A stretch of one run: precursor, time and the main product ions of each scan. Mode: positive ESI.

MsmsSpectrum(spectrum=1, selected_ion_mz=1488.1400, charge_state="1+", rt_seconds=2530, ions=[(693.7631,45),(716.6981,55),(718.6406,500),(719.6544,815),(720.6310,389),(732.7159,86),(733.6613,92),(742.6403,172),(744.7725,136),(746.5878,118),(768.6433,478),(769.6688,999),(770.6410,560),(772.7365,78),(782.6925,92),(783.7448,110),(784.7109,160),(795.8312,62),(901.9849,50),(902.8701,55),(952.1820,74),(952.8506,59),(1429.2554,142)])

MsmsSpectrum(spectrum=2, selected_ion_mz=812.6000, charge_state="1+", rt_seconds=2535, ions=[(184.0294,999),(185.0037,228),(186.0069,62),(627.5936,466)])

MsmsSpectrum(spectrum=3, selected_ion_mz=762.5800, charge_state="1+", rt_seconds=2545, ions=[(184.0148,999),(185.0150,269),(186.0051,106)])

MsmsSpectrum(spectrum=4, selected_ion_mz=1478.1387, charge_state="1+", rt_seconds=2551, ions=[(718.6427,999),(719.6021,43),(732.6808,124),(734.6493,68),(744.6560,109),(760.6758,692),(774.6786,147),(943.7251,89),(1419.1926,66)])

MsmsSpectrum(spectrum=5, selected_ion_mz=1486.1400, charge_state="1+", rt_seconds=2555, ions=[(692.6267,79),(718.6174,895),(732.6461,130),(742.6329,60),(744.6611,91),(768.6533,999),(782.6805,137),(794.7651,110),(901.7277,64),(951.7109,80),(1427.1448,74)])

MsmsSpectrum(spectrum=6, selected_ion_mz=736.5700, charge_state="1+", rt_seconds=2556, ions=[(184.0719,999),(185.0754,254),(186.0761,105)])

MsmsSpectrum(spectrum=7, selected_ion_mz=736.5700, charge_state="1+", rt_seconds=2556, ions=[(184.0167,999),(185.0051,302),(185.9985,114),(378.2582,53)])

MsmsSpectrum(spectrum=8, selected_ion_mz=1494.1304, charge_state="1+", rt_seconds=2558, ions=[(734.5971,912),(748.6182,139),(760.6100,999),(774.6116,161),(917.6553,55),(943.6703,58),(1435.1750,54)])

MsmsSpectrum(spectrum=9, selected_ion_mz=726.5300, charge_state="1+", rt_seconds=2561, ions=[(361.2907,158),(362.2842,290),(363.2948,216),(364.2813,689),(365.2673,999),(366.2667,568),(708.5384,335)])

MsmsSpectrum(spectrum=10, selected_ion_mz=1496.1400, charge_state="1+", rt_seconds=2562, ions=[(734.5991,526),(735.6013,979),(736.6029,508),(748.6831,72),(749.6221,158),(750.6427,77),(760.6246,576),(761.6183,999),(762.6329,650),(774.6879,77),(775.6975,146),(776.7344,98),(918.7433,57),(919.7295,44),(944.6790,51),(945.7147,49),(1437.1592,115)])

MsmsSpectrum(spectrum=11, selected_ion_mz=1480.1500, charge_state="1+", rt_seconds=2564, ions=[(718.6498,587),(719.6216,999),(720.6290,608),(732.6217,81),(733.6854,111),(734.6144,246),(735.6123,190),(736.6191,120),(744.5908,187),(745.6385,273),(746.6433,295),(748.6672,49),(760.6251,483),(761.6285,695),(762.6515,366),(774.6306,105),(775.7549,141),(776.6532,74),(943.6635,71),(944.6877,123),(945.7028,69),(1421.2252,149)])

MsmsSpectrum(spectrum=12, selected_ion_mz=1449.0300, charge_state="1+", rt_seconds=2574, ions=[(688.8292,65),(704.5443,99),(705.6946,411),(706.5836,93),(716.7488,110),(718.6006,999),(719.6508,328),(725.7758,99),(730.7439,147),(731.5945,355),(732.9233,104),(733.6819,145),(735.6753,64),(742.6940,69),(744.7509,993),(745.6692,781),(757.6497,107),(759.7137,114),(760.7112,286),(761.5262,80),(887.6052,115),(888.7509,105),(897.8467,76),(901.6637,223),(913.9109,69),(927.2703,289),(927.8876,577),(1390.0225,96)])

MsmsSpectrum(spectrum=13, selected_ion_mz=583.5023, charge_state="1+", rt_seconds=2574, ions=[(201.0855,52),(203.1236,93),(261.2618,50),(267.2100,62),(269.1882,165),(271.2639,55),(277.2188,59),(279.2402,999),(285.1801,156),(287.1893,54),(425.4911,59),(491.4842,146),(509.4853,66),(527.3755,141),(547.5386,58),(565.5336,337)])

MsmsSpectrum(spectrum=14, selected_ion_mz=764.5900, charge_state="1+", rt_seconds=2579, ions=[(184.0719,999),(185.0754,430),(186.0762,452),(187.0796,101)])

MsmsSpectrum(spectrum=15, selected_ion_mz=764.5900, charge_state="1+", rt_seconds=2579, ions=[(184.0062,999),(185.0031,522),(186.0122,532),(187.0135,124),(623.5290,115),(705.6005,57)])

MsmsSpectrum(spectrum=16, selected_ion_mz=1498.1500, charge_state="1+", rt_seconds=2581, ions=[(734.6979,214),(735.6309,668),(736.6442,860),(737.6406,639),(738.6339,192),(749.7500,66),(750.7180,127),(751.6636,85),(760.6516,236),(761.6694,697),(762.6561,999),(763.6345,713),(764.6698,217),(775.7214,84),(776.7528,168),(777.6456,128),(778.7592,43),(920.7872,58),(945.7773,58),(946.8225,51),(1439.2614,150)])

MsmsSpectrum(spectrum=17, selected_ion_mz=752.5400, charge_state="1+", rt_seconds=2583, ions=[(361.2592,129),(362.2584,237),(363.2757,149),(364.2513,529),(365.2632,722),(366.2522,358),(387.2905,166),(388.2886,344),(389.3003,247),(390.2823,638),(391.2800,999),(392.2772,547),(611.5811,173),(734.5868,515)])

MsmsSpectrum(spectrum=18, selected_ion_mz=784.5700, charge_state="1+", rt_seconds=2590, ions=[(184.0282,398),(600.5461,156),(601.5510,76),(723.6304,91),(724.5558,999),(725.5211,520)])

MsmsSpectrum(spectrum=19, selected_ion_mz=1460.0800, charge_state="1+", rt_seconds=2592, ions=[(308.0038,89),(692.6244,334),(694.1449,92),(704.7037,41),(706.9758,100),(716.5586,580),(717.7921,99),(718.6991,999),(726.7827,89),(730.6647,208),(742.7573,200),(744.7217,796),(756.6851,101),(758.4799,66),(760.5974,234),(768.7092,393),(770.6470,206),(855.9528,71),(857.4850,136),(883.0142,76),(885.7775,51),(901.7808,65),(927.9052,114),(951.9377,86)])

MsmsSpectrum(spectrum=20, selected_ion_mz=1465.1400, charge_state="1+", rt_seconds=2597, ions=[(704.5573,528),(705.6016,660),(718.7471,64),(719.6572,101),(730.6278,76),(731.6056,100),(734.6309,152),(735.6808,49),(760.6216,999),(761.6066,592),(774.6694,122),(775.5985,78),(888.7461,46),(917.6948,112),(943.7966,493),(944.6661,106),(945.7916,69),(1406.2032,67)])

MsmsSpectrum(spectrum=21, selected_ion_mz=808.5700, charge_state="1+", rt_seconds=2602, ions=[(146.9806,216),(184.0720,999),(603.5304,89),(625.5121,159)])

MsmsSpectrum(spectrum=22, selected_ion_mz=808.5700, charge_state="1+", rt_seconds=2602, ions=[(184.0220,155),(625.5724,183),(749.5272,999)])

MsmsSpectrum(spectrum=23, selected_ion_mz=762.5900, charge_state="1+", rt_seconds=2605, ions=[(184.0427,999),(185.0267,299),(186.0350,115)])

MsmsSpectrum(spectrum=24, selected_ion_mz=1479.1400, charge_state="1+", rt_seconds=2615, ions=[(692.5862,90),(693.5549,85),(718.6207,999),(719.6075,830),(732.6270,78),(733.6364,101),(734.6351,88),(735.6198,78),(744.6234,125),(745.6222,146),(760.6329,580),(761.6057,599),(762.7040,43),(774.6179,107),(775.7014,152),(786.6932,48),(787.6320,52),(943.6890,93),(944.6758,113),(1420.1230,119)])

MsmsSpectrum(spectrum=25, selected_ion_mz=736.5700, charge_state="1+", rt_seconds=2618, ions=[(184.0720,999),(185.0755,261),(186.0762,111)])

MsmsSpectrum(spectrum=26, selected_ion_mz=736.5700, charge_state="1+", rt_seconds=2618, ions=[(184.0339,999),(185.0272,314),(186.0460,136)])

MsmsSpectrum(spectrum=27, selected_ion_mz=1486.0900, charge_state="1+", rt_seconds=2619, ions=[(667.5408,169),(716.7442,111),(718.6168,999),(726.5707,95),(734.6780,117),(742.6991,140),(743.5417,93),(744.6989,193),(745.5943,79),(749.6200,55),(758.6639,72),(760.5851,51),(766.7288,80),(767.5583,77),(768.6913,404),(769.4799,104),(770.6672,408),(782.5920,131),(875.8296,155),(951.7892,64)])

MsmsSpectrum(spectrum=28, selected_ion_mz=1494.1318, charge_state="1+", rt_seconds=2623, ions=[(734.6136,848),(748.6307,145),(760.6456,999),(774.6555,157),(917.6527,50),(943.6855,50),(1435.1693,59)])

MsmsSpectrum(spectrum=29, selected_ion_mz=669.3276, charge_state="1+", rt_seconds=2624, ions=[(277.2554,96),(295.2654,788),(340.0075,253),(652.2630,999)])

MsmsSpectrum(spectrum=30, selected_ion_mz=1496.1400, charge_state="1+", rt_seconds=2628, ions=[(734.6270,543),(735.6382,858),(736.6338,401),(748.6327,72),(749.6453,122),(750.6278,75),(760.6614,526),(761.6510,999),(762.6522,558),(774.7849,62),(775.6835,150),(776.7377,69),(918.7762,43),(944.7677,52),(1437.2148,128)])

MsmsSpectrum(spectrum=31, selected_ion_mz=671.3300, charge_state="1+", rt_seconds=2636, ions=[(277.2665,62),(295.2573,468),(296.2794,195),(297.2574,219),(340.0640,68),(340.9938,63),(341.9767,140),(654.2642,999)])

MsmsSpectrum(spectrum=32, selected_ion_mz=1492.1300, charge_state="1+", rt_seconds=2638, ions=[(706.6304,172),(730.7234,48),(731.7775,84),(732.6437,999),(734.6382,59),(746.6144,143),(758.7319,82),(760.6462,911),(761.6549,82),(774.6531,148),(786.6777,171),(787.7152,43),(915.7527,43),(943.7538,102),(969.7362,53),(1433.1678,96)])

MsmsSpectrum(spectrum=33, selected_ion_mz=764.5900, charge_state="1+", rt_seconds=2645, ions=[(184.0719,999),(185.0755,391),(186.0762,377),(187.0798,82)])

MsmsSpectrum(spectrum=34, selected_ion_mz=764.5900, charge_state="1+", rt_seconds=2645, ions=[(184.0185,999),(185.0169,530),(186.0258,506),(187.0123,136),(623.5472,163),(705.6147,68)])

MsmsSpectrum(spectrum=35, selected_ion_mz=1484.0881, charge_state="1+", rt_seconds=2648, ions=[(704.7047,111),(709.7358,100),(718.7365,478),(719.5247,204),(721.6531,62),(722.7252,176),(724.5833,150),(732.6844,92),(734.6952,351),(735.6754,910),(736.6409,581),(747.6808,158),(748.6287,207),(749.7167,999),(750.7622,537),(762.6821,276),(763.6979,156),(764.6243,157),(767.6916,153),(768.6670,774),(782.7201,153),(794.7465,384),(806.7078,248),(808.8931,72),(899.7458,79),(932.5833,100),(977.7877,190),(1425.3816,122)])

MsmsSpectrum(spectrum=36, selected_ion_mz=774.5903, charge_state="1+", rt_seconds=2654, ions=[(183.9887,999),(198.0201,86),(385.2504,175),(390.2627,505),(633.6277,46),(731.5915,104),(756.5632,71)])

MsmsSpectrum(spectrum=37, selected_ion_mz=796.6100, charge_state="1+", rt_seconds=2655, ions=[(184.0048,999),(184.9654,121),(655.6022,299)])

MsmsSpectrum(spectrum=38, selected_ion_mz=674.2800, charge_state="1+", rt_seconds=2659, ions=[(311.3009,193),(364.2601,999),(656.5016,210),(657.4307,119)])

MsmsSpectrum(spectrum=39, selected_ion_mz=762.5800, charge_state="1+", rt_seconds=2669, ions=[(184.0477,999),(185.0399,291),(186.0334,115),(378.2789,153),(385.2595,51)])

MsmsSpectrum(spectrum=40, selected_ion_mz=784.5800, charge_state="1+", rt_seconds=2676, ions=[(184.0504,999),(185.0373,47),(600.5756,104),(601.5703,41),(723.5678,63),(724.5657,704),(725.5492,271),(741.5645,45)])

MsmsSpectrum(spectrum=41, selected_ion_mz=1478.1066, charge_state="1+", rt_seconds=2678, ions=[(692.6694,103),(716.6119,40),(717.6063,67),(718.6033,999),(732.6082,128),(734.5872,70),(744.6077,112),(760.6075,750),(761.6082,74),(774.6912,160),(786.6782,73),(943.6921,90),(1419.2048,77)])

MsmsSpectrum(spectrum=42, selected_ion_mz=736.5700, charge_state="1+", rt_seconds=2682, ions=[(184.0718,999),(185.0754,236),(186.0761,119)])

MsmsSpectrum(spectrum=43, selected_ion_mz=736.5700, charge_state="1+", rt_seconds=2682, ions=[(184.0340,999),(185.0202,314),(186.0095,135),(378.2672,43)])

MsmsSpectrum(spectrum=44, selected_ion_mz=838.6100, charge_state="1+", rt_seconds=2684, ions=[(183.9992,999),(185.0063,209),(186.0212,45),(653.5899,211)])

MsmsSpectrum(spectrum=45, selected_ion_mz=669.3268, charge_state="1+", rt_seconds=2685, ions=[(277.2892,88),(295.2502,782),(295.8696,41),(339.9998,224),(652.2867,999)])

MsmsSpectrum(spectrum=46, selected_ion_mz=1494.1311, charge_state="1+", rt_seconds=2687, ions=[(732.7151,48),(733.6746,102),(734.6167,867),(748.6566,117),(760.6087,999),(761.5902,85),(762.6413,63),(774.6379,138),(917.6855,48),(943.7268,57),(1435.1884,55)])

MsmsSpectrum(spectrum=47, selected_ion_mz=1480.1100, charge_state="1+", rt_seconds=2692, ions=[(692.6425,65),(693.6224,88),(706.5370,108),(718.5431,558),(719.5933,820),(720.6696,999),(721.7389,62),(732.6770,233),(733.6710,166),(734.6320,376),(735.7673,64),(745.6351,81),(746.6611,313),(748.5670,244),(760.6211,775),(761.6938,527),(762.5946,543),(763.5592,55),(774.6587,206),(775.6239,84),(776.5963,99),(786.6586,80),(787.7427,55),(788.8239,68),(902.5442,73),(944.7004,78),(945.6925,65),(1421.2161,133)])

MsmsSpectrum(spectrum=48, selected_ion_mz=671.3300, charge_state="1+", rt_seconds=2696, ions=[(277.2732,73),(295.2176,461),(296.3303,177),(297.2556,186),(340.0894,78),(341.0164,51),(342.0355,169),(653.2108,67),(654.2795,999)])

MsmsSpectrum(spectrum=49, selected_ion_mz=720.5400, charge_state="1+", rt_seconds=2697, ions=[(184.0166,140),(577.5811,101),(578.5945,139),(579.5439,999),(580.2094,47)])

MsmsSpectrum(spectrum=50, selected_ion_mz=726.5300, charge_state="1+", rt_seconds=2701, ions=[(337.2496,67),(362.2827,50),(363.2957,340),(364.2509,999),(365.2411,156),(366.2497,81),(388.2457,79),(390.2552,304),(585.5533,257),(708.5787,220)])

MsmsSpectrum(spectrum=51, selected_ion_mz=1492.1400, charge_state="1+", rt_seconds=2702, ions=[(706.5917,163),(732.6113,999),(733.3707,43),(734.6747,59),(746.6016,125),(758.6962,68),(760.6216,921),(774.6340,166),(786.6185,163),(800.7152,43),(915.7644,49),(943.6924,94),(1433.0924,60)])

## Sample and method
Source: Homo sapiens
Acquired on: LTQ Orbitrap Velos
Preparation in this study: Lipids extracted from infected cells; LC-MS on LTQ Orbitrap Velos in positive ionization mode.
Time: 48 h post-infection
Material: cells
Method: lipidomics, positive ionization, LTQ Orbitrap Velos
Dose: MOI 5
Strain: 2B4
Treatment: icSARS-CoV delta ORF6 mutant infection
Data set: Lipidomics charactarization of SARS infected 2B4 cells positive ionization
